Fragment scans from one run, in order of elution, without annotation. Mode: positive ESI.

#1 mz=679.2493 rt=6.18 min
121.0644;28
147.1176;26
182.1299;25
211.1217;24
237.0375;33
239.1208;31
243.0944;34
245.0825;23
282.0363;28
337.1021;60
338.1028;36
365.1003;25
365.1342;100
366.0929;26
366.1404;31
367.1488;28
445.2854;27
449.2486;23
451.2178;24
533.9011;24
537.2286;29
565.3328;26
620.0652;24
644.6630;23
654.3670;25
659.4507;24
660.1055;23
661.3033;31

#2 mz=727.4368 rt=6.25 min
133.0850;14
195.1228;9
205.1204;10
219.1130;15
292.1966;10
292.2238;9
293.1744;9
331.1755;9
337.1897;10
353.9101;9
376.6685;9
407.2065;16
426.2573;11
451.3704;9
463.2520;11
540.2612;10
565.3237;9
570.2922;9
595.3583;9
595.8249;9
655.1318;13
685.3969;11
713.3745;11
716.3563;9
723.2218;9
724.9449;17
725.4477;18
727.4363;100

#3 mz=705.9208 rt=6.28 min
95.0856;44
97.0983;38
177.1125;41
178.0998;53
229.1931;44
255.1417;47
259.0886;56
270.2329;46
277.1714;41
291.1966;50
295.0630;40
345.2014;40
361.1360;40
367.1174;47
377.2329;40
391.2427;38
463.2433;56
479.2993;38
483.3494;57
494.2774;41
524.1132;50
618.7473;41
638.3181;63
702.4040;50
702.9608;41
703.4020;41
703.4376;53
705.9249;100

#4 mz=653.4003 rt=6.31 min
99.0785;17
112.1206;20
133.0840;22
137.1404;21
161.1348;23
171.1004;15
175.0723;16
183.1097;24
184.0702;29
213.0998;20
232.8890;17
271.1764;19
325.1615;18
327.2008;17
338.1006;16
339.1891;24
373.1939;16
389.1772;19
461.2564;17
465.2975;20
467.3084;19
564.3436;16
610.3936;22
616.7275;17
635.3978;19
651.3993;22
651.4431;23
653.4054;100

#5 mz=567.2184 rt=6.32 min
89.0611;15
111.0790;15
189.0394;17
223.1310;21
233.1987;17
243.1002;18
251.1235;20
275.2313;20
291.2265;16
320.1814;19
327.2039;19
338.2356;17
385.0389;19
407.8644;27
422.7173;19
439.1621;20
443.7312;18
445.1803;18
451.2424;23
465.2161;18
469.1676;16
484.8206;24
546.2058;19
549.3427;21
560.3616;22
565.3242;16
565.3716;26
567.2180;100

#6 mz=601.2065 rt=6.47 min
184.0755;21
205.2142;23
207.1358;17
233.0752;41
234.0847;18
239.0528;19
275.1621;21
283.1709;19
296.2234;24
301.2003;23
303.7668;19
321.1587;36
323.1139;24
347.1795;19
375.2199;17
381.0947;30
382.0633;18
397.1770;20
451.3316;19
457.3124;26
490.7807;19
517.0740;18
566.7726;17
567.4271;22
591.9124;31
594.7792;33
599.3333;19
601.2004;100

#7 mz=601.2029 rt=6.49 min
135.1146;16
227.0579;10
234.0823;12
242.2914;15
245.1392;12
246.1505;15
247.0887;26
266.1566;17
301.9898;17
348.1683;14
352.1333;13
367.2553;12
382.1073;10
382.8473;11
441.3700;11
461.2617;11
472.7348;12
473.1333;12
479.1617;13
503.3516;13
516.3513;15
530.8328;12
570.0932;10
583.0952;12
587.4506;10
599.3465;10
599.4040;15
601.2071;100

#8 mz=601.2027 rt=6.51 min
165.1159;17
216.9289;13
233.0804;21
233.1512;14
234.0949;24
237.0843;18
243.0114;14
280.0342;21
281.1751;17
283.1856;16
301.2674;13
325.2723;16
341.2252;14
355.2011;13
372.2263;16
381.8860;17
382.0919;38
387.1814;15
413.2210;16
416.2262;13
423.1864;21
461.2110;19
479.1601;14
482.7775;20
509.8247;14
585.3633;14
599.4341;13
601.2040;100

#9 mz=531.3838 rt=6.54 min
151.0743;10
183.1398;10
183.2099;11
248.0258;12
295.2382;16
305.2624;16
330.9190;11
339.1900;11
344.9210;11
347.2142;8
385.2282;12
409.3033;12
433.2122;8
434.1744;17
471.2771;9
482.2566;12
497.3192;9
506.3231;14
506.8251;10
508.2069;11
509.9998;9
515.3250;8
524.8441;13
525.8255;9
528.3310;11
528.7522;10
529.3781;15
531.3885;100

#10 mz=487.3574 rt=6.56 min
85.0997;14
97.0691;11
127.1049;12
153.0857;6
199.0597;10
205.9202;14
225.1565;9
249.0807;8
251.1310;12
261.1673;9
293.1068;8
338.1089;6
340.7175;14
350.1892;9
369.2467;9
372.8257;6
384.2672;6
413.7877;9
419.2298;6
428.2236;14
445.2657;7
453.2816;11
463.2315;6
467.1703;9
469.2862;6
485.3033;12
485.3569;7
487.3608;100

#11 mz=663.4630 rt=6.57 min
93.0735;7
131.0735;10
154.0853;8
169.1035;8
171.0800;7
184.0697;7
213.1120;7
229.1477;7
237.0933;7
240.1450;6
267.1422;6
279.1782;8
295.0192;11
306.9592;7
343.1701;9
385.1930;7
397.3095;6
423.1451;8
434.1246;8
453.3748;9
457.3227;7
474.0350;7
499.2365;7
501.1561;8
584.6548;9
647.4133;8
660.9007;7
663.4673;100

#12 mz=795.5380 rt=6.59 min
139.1113;12
183.2096;13
184.0705;14
213.1058;8
226.1223;9
251.1210;10
289.0935;10
289.2188;9
293.1881;9
354.8925;10
403.2454;11
451.2394;11
453.7557;10
484.8701;10
487.2674;14
537.2892;10
537.3584;9
597.3476;10
623.8455;11
637.8807;10
663.1797;9
706.6620;10
731.5740;10
738.9774;9
746.4182;10
793.4800;9
793.5297;9
795.5462;100

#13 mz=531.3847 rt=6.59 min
109.0381;11
120.0892;10
133.0805;6
149.0930;8
151.1083;7
183.2338;5
188.1210;7
232.1301;5
250.1752;7
277.0157;6
293.1949;6
320.1324;6
346.3310;7
360.9810;6
363.2169;5
372.0026;5
375.2052;7
384.2041;7
472.3014;10
475.9396;8
481.2766;6
501.0393;7
505.2875;8
513.3549;6
524.6105;8
528.5314;8
529.3411;6
531.3893;100

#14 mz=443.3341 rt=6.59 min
131.0687;13
133.0827;10
143.0710;7
147.0767;14
151.0765;14
195.1312;10
203.1770;10
249.0771;10
251.1842;14
252.1699;15
261.1024;10
267.0668;9
299.0826;11
299.2720;7
322.3310;15
322.8676;14
333.1901;9
350.6770;14
365.1361;8
411.2428;9
414.4475;16
426.2717;8
427.3579;10
431.1828;13
440.7505;10
441.2942;7
441.3277;14
443.3367;100

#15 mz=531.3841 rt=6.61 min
95.0816;8
188.0988;13
219.1481;7
233.0621;8
234.1213;9
257.1461;10
264.0482;10
291.0603;7
311.2612;11
332.0563;8
336.9917;7
337.2660;8
361.2415;8
367.1856;10
397.1850;13
433.2355;8
449.2863;10
470.0571;10
477.3430;9
483.8875;9
497.3212;9
504.3112;8
507.4780;12
515.2915;9
517.3142;7
529.2908;15
529.4649;7
531.3873;100

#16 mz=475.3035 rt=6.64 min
115.0706;28
135.1187;23
166.0889;31
177.1095;23
182.0921;22
193.0360;18
197.1136;26
227.1561;18
236.1579;29
266.0614;19
272.2658;18
276.2862;25
287.1086;20
287.1491;21
327.1931;21
349.0854;18
366.3005;24
379.9872;28
398.8573;21
427.2868;22
438.8575;27
453.2329;19
472.8073;24
473.1445;28
473.3447;64
473.3784;22
473.7989;21
475.3063;100

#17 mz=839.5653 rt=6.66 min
151.1131;7
177.1098;6
188.1509;6
213.1667;10
227.0514;7
313.9692;10
355.2712;9
432.2748;6
435.2195;6
458.7876;11
501.2749;6
509.2610;7
532.3378;7
581.2585;6
638.0612;7
662.7227;7
714.3052;6
735.1813;7
761.0975;6
804.8876;7
807.8622;9
818.5842;6
818.9660;9
835.6169;14
836.9128;8
837.5524;11
837.6265;6
839.5666;100

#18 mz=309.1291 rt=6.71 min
139.1133;20
219.8532;21
283.9959;14
293.2046;18
297.0637;24
307.2245;17
309.1295;100

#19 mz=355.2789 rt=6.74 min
137.1333;8
181.0833;8
192.9615;10
195.0336;10
235.0669;8
243.0322;6
244.8362;11
246.1435;13
263.0848;8
291.1622;8
331.2984;8
332.3105;10
333.8951;14
340.2092;11
346.6826;10
353.1608;8
355.2831;100

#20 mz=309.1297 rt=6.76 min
83.0869;13
109.0961;14
123.0797;8
204.8690;10
223.0954;11
232.8887;6
237.2273;9
251.1583;16
256.8714;9
265.0846;9
275.8660;9
292.9283;16
293.2113;9
309.1288;100

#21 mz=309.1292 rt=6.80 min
105.0658;10
107.0861;16
162.0567;14
169.8657;5
177.1632;9
257.2236;14
259.8686;16
263.1890;10
287.1570;16
293.1852;9
307.2139;14
309.1311;100

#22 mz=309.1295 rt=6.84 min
101.0625;11
135.1187;9
187.0268;11
191.0022;7
201.8530;13
239.1112;9
257.2194;5
262.8778;10
285.0169;9
289.1402;10
289.1808;5
298.1904;14
307.1533;9
307.2615;5
309.1303;100

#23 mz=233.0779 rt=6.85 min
116.9669;25
133.9292;21
174.9007;14
180.9840;20
215.9346;20
216.9659;5
233.0755;100

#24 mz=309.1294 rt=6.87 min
137.0917;10
174.9777;9
188.9086;10
232.9502;9
237.0777;9
259.8491;14
271.8824;13
289.2089;7
307.1577;7
307.1855;11
307.2347;10
309.1306;100

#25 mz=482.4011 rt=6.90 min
90.0528;28
119.0854;25
121.0998;17
134.0888;27
178.1081;33
191.1820;27
211.1281;17
213.0393;17
233.1480;25
239.1523;22
243.0143;23
261.1737;18
283.1793;20
284.1715;19
313.2752;23
321.2206;17
341.2323;29
371.2201;24
425.2534;21
439.1264;28
444.7657;23
465.3886;100
466.3313;21
466.3786;28
466.4087;17
474.1174;28
479.3439;25
480.3342;17

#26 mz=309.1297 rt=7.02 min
172.0262;12
195.1864;9
206.0537;6
236.8910;15
261.2242;9
274.0829;6
287.1695;8
289.9604;5
290.8462;5
292.2199;6
303.1771;9
307.2651;7
309.1296;100

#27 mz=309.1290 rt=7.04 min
95.0818;19
117.0900;15
120.0871;13
123.1154;14
143.0425;16
143.1092;9
174.9302;14
188.9031;17
202.2102;12
219.8685;9
222.9622;9
227.2288;7
230.8636;16
255.8613;9
269.2812;12
272.8518;12
289.0699;18
292.1559;18
293.2939;6
307.1437;9
309.1299;100

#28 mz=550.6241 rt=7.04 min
95.0818;14
187.0982;21
198.8824;14
213.1030;22
228.0190;18
265.1988;4
268.9055;20
279.1611;14
287.8962;9
303.2194;10
310.1946;15
324.2611;12
328.1096;18
331.1866;10
346.1754;20
372.7943;23
389.2602;19
408.3483;12
455.2715;10
490.4245;15
507.7213;4
512.1419;28
530.0206;20
535.7855;19
538.0004;18
547.3576;15
550.6255;100

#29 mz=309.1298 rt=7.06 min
139.1066;6
146.1026;17
149.0906;9
173.1306;15
174.0201;14
209.1388;12
219.9069;6
231.9238;6
241.9503;10
243.2158;16
256.8051;9
261.2184;8
284.9539;13
288.0685;11
293.2769;14
301.1216;14
306.9657;11
307.2309;10
309.1307;100

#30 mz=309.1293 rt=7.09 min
153.1248;10
207.9883;14
220.9061;13
227.1806;10
254.8810;12
255.8580;11
256.9422;5
273.1873;5
293.1744;10
293.2256;11
309.1330;100

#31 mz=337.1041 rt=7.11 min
199.0870;24
231.0536;14
279.8629;17
318.1500;11
319.2236;11
334.3427;8
335.2463;13
337.1066;100

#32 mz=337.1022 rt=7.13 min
109.1023;9
113.0607;12
114.0687;11
135.1025;8
158.9929;11
159.1134;13
177.0034;10
191.1811;7
259.8642;8
262.9650;10
271.2054;11
273.2261;10
273.2623;11
276.1967;8
277.2126;10
278.2227;13
281.8518;8
303.1907;10
314.3039;10
317.1631;10
317.9331;10
321.1513;9
321.2298;9
327.3262;11
332.8257;8
335.1907;9
335.2556;11
337.1052;100

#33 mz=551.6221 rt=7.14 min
95.0078;34
127.0774;37
169.0638;15
173.1405;32
183.0662;43
184.1240;23
226.0887;15
259.9316;23
268.8231;23
288.9234;16
298.1663;33
298.3506;20
308.2711;28
325.2291;23
331.2182;25
411.3143;30
415.2575;54
425.2103;22
432.3484;17
448.1510;26
452.2539;16
457.2950;13
485.6715;29
495.3305;24
496.7188;16
548.3721;30
549.3683;27
551.6285;100

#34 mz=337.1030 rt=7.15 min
209.1556;19
293.2080;15
314.9082;8
315.7003;15
320.1816;10
335.2611;9
335.3924;5
337.1024;100

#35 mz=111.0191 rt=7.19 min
84.9433;25
89.0019;57
91.0078;53
97.0079;100
99.0150;77
100.0122;94
101.0115;66
111.0182;47

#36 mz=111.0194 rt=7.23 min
88.0045;100
88.0194;70
97.0100;84
98.0051;68
98.9600;54
109.0173;62

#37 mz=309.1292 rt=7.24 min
119.0873;12
227.0935;14
245.2229;6
263.9676;8
274.1822;14
279.0311;7
288.1663;11
290.8228;10
307.2481;8
309.1331;100

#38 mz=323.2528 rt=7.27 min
109.1046;13
113.0588;22
149.0759;18
185.1554;26
276.8763;24
277.1414;19
277.2144;15
278.0207;15
321.2269;20
323.2559;100

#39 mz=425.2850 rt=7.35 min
127.1496;7
199.1521;5
228.1783;7
233.1203;4
324.3292;5
335.9877;6
344.7539;5
404.7464;8
423.3105;5
425.2888;100

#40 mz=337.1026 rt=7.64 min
113.1057;23
137.0568;12
233.0932;9
278.0645;10
283.2725;20
313.2152;13
320.3074;19
333.1288;10
337.1059;100

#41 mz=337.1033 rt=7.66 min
127.0754;15
142.0841;4
177.0859;12
267.0210;17
321.3126;14
335.1849;14
335.2173;21
337.1041;100

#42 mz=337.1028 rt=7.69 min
153.1271;15
230.8481;14
267.1837;15
303.3056;13
337.1033;100

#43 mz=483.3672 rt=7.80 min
109.1070;19
124.1541;17
125.0923;13
171.0997;22
189.1088;11
213.9968;15
221.2294;17
225.1208;8
227.1307;14
321.2351;8
323.1475;16
368.7151;16
427.3506;9
434.9260;9
444.7114;11
445.7325;13
463.3347;10
471.2773;10
477.9413;5
477.9805;8
481.0549;5
481.2690;10
483.3672;100

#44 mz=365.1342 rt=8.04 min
149.1320;31
203.0977;25
226.9438;8
247.1356;22
252.8758;19
273.9617;16
325.3129;14
363.1755;21
365.1334;100

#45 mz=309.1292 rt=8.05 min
115.0710;16
179.1727;13
219.8686;19
267.8487;23
280.0137;12
289.2292;15
293.0043;20
307.2276;8
309.1299;100

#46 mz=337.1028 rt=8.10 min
116.9823;21
155.1053;19
268.8339;27
337.1038;100

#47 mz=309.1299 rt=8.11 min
163.0037;10
189.1250;9
191.9647;6
200.8675;7
211.1656;10
254.8782;10
263.1405;8
278.0810;7
285.0348;9
288.0790;5
288.8637;6
309.1315;100

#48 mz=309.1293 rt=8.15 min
209.1529;10
218.8565;10
265.8735;11
268.0242;5
270.2655;6
279.1208;2
291.2304;3
309.1276;100

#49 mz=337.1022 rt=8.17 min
96.9199;14
149.1514;26
264.8292;11
271.8527;11
335.1797;14
337.1046;100

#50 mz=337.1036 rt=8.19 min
97.0650;16
190.8981;21
238.9979;12
337.1061;100

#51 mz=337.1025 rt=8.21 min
277.8753;12
320.2505;14
326.8379;12
335.1273;13
335.1857;14
337.1025;100

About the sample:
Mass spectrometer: maXis
Sample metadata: method: reverse phase C18, positive ESI, Maxis Impact II; run type: blank
Study: Lululemon clothes study
Repository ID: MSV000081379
